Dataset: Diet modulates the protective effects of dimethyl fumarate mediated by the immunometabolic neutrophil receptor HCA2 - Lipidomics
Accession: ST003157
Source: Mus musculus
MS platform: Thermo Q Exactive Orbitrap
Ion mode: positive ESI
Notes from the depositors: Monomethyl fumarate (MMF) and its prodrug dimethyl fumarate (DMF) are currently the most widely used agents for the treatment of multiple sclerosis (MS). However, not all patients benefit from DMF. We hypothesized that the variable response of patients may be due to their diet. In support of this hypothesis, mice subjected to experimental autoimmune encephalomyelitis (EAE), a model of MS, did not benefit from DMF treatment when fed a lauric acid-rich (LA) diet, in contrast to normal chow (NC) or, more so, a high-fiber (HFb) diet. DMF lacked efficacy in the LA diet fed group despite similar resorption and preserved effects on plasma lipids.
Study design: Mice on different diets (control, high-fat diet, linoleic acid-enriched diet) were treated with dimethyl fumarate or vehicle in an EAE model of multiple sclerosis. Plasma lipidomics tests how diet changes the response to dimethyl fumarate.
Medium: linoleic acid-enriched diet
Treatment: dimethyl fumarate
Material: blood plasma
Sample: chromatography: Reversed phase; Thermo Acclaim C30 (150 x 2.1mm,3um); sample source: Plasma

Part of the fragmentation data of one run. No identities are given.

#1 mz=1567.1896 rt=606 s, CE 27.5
<peaks>
184.0739 = 999
185.0775 = 53
146.9824 = 49
198.0894 = 31
</peaks>

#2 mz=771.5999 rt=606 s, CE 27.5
<peaks>
184.0740 = 999
185.0775 = 297
186.0784 = 201
86.0967 = 44
</peaks>

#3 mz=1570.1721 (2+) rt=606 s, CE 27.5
<peaks>
785.5963 = 999
786.5956 = 680
784.5873 = 665
806.5685 = 351
790.5757 = 272
611.5093 = 261
772.5800 = 245
747.5046 = 236
731.4984 = 232
623.5018 = 232
</peaks>

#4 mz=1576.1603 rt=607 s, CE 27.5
<peaks>
184.0739 = 999
146.9826 = 232
623.5046 = 190
624.5048 = 188
731.4996 = 153
732.5109 = 137
608.5157 = 107
607.5093 = 105
748.5009 = 96
747.5020 = 94
</peaks>

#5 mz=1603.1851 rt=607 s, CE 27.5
<peaks>
184.0739 = 999
146.9822 = 230
623.5045 = 227
624.5025 = 93
757.5210 = 85
731.5054 = 84
185.0767 = 80
747.4960 = 74
649.5153 = 68
806.5781 = 59
</peaks>

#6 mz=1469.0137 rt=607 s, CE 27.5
<peaks>
623.5020 = 999
146.9825 = 523
747.5005 = 418
806.5645 = 155
601.5234 = 149
184.0748 = 147
313.2725 = 122
1363.1494 = 96
559.3000 = 67
249.1010 = 66
</peaks>

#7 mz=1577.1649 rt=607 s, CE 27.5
<peaks>
184.0738 = 999
623.5061 = 187
146.9821 = 161
624.5026 = 112
731.5021 = 101
747.4980 = 63
732.5035 = 62
806.5721 = 57
611.5043 = 57
607.5074 = 47
</peaks>

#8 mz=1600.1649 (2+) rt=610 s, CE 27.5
<peaks>
623.5025 = 999
757.5184 = 852
747.4960 = 638
806.5674 = 605
816.5889 = 584
633.5240 = 331
624.5079 = 188
832.5885 = 186
748.5020 = 165
790.5757 = 150
</peaks>

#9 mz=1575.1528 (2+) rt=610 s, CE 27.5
<peaks>
623.5031 = 999
731.4995 = 934
806.5699 = 851
747.4973 = 664
807.5701 = 566
624.5048 = 559
732.4996 = 539
790.5798 = 461
748.5009 = 387
791.5804 = 341
</peaks>

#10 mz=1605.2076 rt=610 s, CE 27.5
<peaks>
184.0739 = 999
623.5030 = 186
146.9823 = 119
624.5084 = 105
747.4937 = 65
649.5187 = 57
806.5721 = 50
185.0768 = 45
625.5118 = 40
748.4996 = 40
</peaks>

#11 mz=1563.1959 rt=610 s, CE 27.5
<peaks>
184.0739 = 999
185.0773 = 48
623.5035 = 36
</peaks>

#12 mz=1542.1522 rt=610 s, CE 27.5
<peaks>
184.0739 = 999
185.0781 = 33
</peaks>

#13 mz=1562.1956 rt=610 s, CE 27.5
<peaks>
184.0739 = 999
623.5047 = 36
146.9817 = 35
</peaks>

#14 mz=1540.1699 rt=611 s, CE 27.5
<peaks>
184.0739 = 999
</peaks>

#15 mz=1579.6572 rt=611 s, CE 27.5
<peaks>
184.0740 = 999
185.0774 = 59
623.5023 = 45
125.0003 = 32
</peaks>

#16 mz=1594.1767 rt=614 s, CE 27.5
<peaks>
184.0739 = 999
</peaks>

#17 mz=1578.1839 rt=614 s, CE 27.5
<peaks>
184.0739 = 999
</peaks>

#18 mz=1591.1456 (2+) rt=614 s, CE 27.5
<peaks>
623.5030 = 999
806.5699 = 660
747.4957 = 603
624.5067 = 528
807.5728 = 481
748.4994 = 343
601.5215 = 91
602.5237 = 47
313.2744 = 46
491.2557 = 34
</peaks>

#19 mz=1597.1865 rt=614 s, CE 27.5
<peaks>
184.0739 = 999
185.0774 = 138
623.5034 = 50
186.0783 = 50
125.0003 = 38
146.9823 = 32
</peaks>

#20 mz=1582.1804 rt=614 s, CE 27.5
<peaks>
184.0739 = 999
623.5035 = 51
185.0772 = 33
</peaks>

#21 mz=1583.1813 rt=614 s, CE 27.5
<peaks>
184.0739 = 999
623.5031 = 87
185.0775 = 61
624.5114 = 34
124.9999 = 32
</peaks>

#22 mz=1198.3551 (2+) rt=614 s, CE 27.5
<peaks>
623.5025 = 999
806.5690 = 536
747.4964 = 474
624.5060 = 326
748.5011 = 170
807.5708 = 168
601.5231 = 95
313.2740 = 63
491.2574 = 44
602.5237 = 35
</peaks>

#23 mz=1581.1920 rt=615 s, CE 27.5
<peaks>
184.0739 = 999
185.0775 = 121
623.5016 = 59
624.5100 = 46
146.9815 = 36
747.4938 = 32
</peaks>

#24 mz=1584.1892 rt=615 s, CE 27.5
<peaks>
184.0740 = 999
623.5035 = 99
185.0776 = 92
146.9821 = 51
747.5017 = 47
624.5095 = 35
124.9998 = 33
</peaks>

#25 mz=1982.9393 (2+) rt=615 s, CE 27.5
<peaks>
806.5712 = 999
623.5024 = 925
747.4950 = 730
807.5722 = 310
624.5094 = 287
748.5015 = 199
601.5272 = 76
313.2744 = 59
1659.0881 = 46
832.5883 = 40
</peaks>

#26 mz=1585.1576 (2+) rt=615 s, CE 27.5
<peaks>
623.5024 = 999
747.4958 = 639
806.5690 = 596
624.5052 = 471
807.5721 = 406
748.5023 = 287
649.5190 = 177
3164.4304 = 132
1240.6434 = 128
1497.4283 = 126
</peaks>

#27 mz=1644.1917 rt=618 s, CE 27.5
<peaks>
184.0740 = 999
125.0002 = 31
</peaks>

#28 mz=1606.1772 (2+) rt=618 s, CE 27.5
<peaks>
834.5974 = 999
623.5059 = 667
673.5245 = 586
772.5894 = 546
806.5720 = 400
856.5908 = 390
624.5082 = 366
807.5804 = 350
748.5059 = 323
649.5183 = 302
</peaks>

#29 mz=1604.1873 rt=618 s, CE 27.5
<peaks>
184.0739 = 999
623.5016 = 112
146.9823 = 64
185.0766 = 52
673.5216 = 46
747.4984 = 44
624.5095 = 37
649.5191 = 37
806.5712 = 34
198.0894 = 30
</peaks>

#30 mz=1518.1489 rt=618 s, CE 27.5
<peaks>
184.0739 = 999
185.0772 = 61
125.0001 = 31
</peaks>
